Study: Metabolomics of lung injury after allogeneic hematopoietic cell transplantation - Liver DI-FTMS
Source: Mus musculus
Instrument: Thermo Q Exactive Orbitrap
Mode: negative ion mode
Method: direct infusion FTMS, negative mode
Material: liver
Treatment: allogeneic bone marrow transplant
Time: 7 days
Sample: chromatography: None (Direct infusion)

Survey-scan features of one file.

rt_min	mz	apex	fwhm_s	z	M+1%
8.53	803.561	9.1e4	194	-	-
8.53	877.497	9.1e4	32	-	-
8.53	1486.787	9.1e4	48	-	-
8.53	937.707	9.0e4	59	1	87
8.53	1517.782	8.7e4	43	-	-
8.53	863.692	8.3e4	189	-	-
8.53	854.580	7.9e4	43	-	-
8.53	925.711	7.7e4	48	-	-
8.53	1120.813	7.6e4	65	-	-
8.53	924.713	7.3e4	43	-	-
8.53	1482.777	7.0e4	43	-	-
8.53	656.503	6.9e4	75	-	-
8.62	891.723	9.2e5	189	1	88
8.62	894.733	8.6e5	189	1	21
8.62	844.547	7.8e5	189	1	22
8.62	895.736	7.8e5	135	1	37
8.62	820.547	7.3e5	194	1	40
8.62	890.711	6.7e5	189	1	71
8.62	915.723	5.3e5	183	1	88
8.62	787.577	4.4e5	194	1	41
8.62	899.750	4.1e5	102	1	39
8.62	918.737	3.9e5	70	1	67
8.62	1384.794	3.9e5	65	1	32
8.62	823.557	3.8e5	194	1	63
8.62	920.749	3.6e5	129	1	32
8.62	891.705	3.5e5	135	1	74
8.62	902.760	2.3e5	81	1	51
8.62	894.715	2.3e5	189	1	72
8.62	903.763	2.2e5	113	1	46
8.62	890.702	1.6e5	135	-	-
8.62	898.492	1.5e5	27	-	-
8.62	768.534	1.4e5	183	-	-
8.62	854.502	1.2e5	27	-	-
8.62	942.733	1.2e5	129	1	90
8.62	868.717	1.2e5	172	1	67
8.62	939.723	1.2e5	48	1	87
8.62	869.721	1.1e5	48	1	83
8.62	866.704	9.8e4	183	-	-
8.62	814.518	9.1e4	38	-	-
8.62	832.605	8.7e4	108	-	-
8.62	831.601	8.7e4	194	-	-
8.62	926.769	7.7e4	43	-	-
8.62	217.085	7.4e4	27	-	-
8.71	1350.793	4.9e5	70	1	26
8.71	899.741	2.3e5	151	1	80
8.71	1451.790	1.2e5	70	1	124
8.71	824.499	9.3e4	27	-	-
8.71	880.515	8.2e4	32	-	-
8.71	941.735	7.8e4	92	-	-
9.18	795.803	3.3e2	53	-	-
9.27	627.845	4.3e2	76	-	-
9.27	216.980	4.2e2	41	-	-
9.27	557.595	2.6e2	47	-	-
9.37	447.960	5.3e2	70	-	-
9.37	621.789	3.9e2	35	-	-
9.37	942.913	3.7e2	53	-	-
9.37	829.782	3.4e2	59	-	-
9.37	270.989	3.0e2	35	-	-
9.47	202.079	6.0e5	41	-	-
9.47	810.930	2.8e2	23	-	-
9.47	710.936	2.6e2	23	-	-
9.47	187.251	2.5e2	29	-	-
9.57	965.918	4.3e2	47	-	-
9.57	233.061	3.8e2	76	-	-
9.57	667.792	2.7e2	35	-	-
9.67	203.086	2.5e3	23	-	-
9.67	1202.731	4.6e2	53	-	-
9.67	544.950	3.9e2	35	-	-
9.67	1112.910	3.0e2	41	-	-
9.67	1197.894	2.9e2	65	-	-
9.76	217.066	9.2e4	70	-	-
9.76	1202.755	4.3e2	53	-	-
9.76	455.433	2.4e2	47	-	-
9.86	1202.818	5.6e2	29	-	-
9.96	202.079	6.0e5	41	1	17
9.96	1202.881	7.5e2	29	-	-
10.06	1202.931	6.5e2	65	-	-
10.16	217.070	2.8e2	29	-	-
10.25	217.066	9.2e4	35	-	-
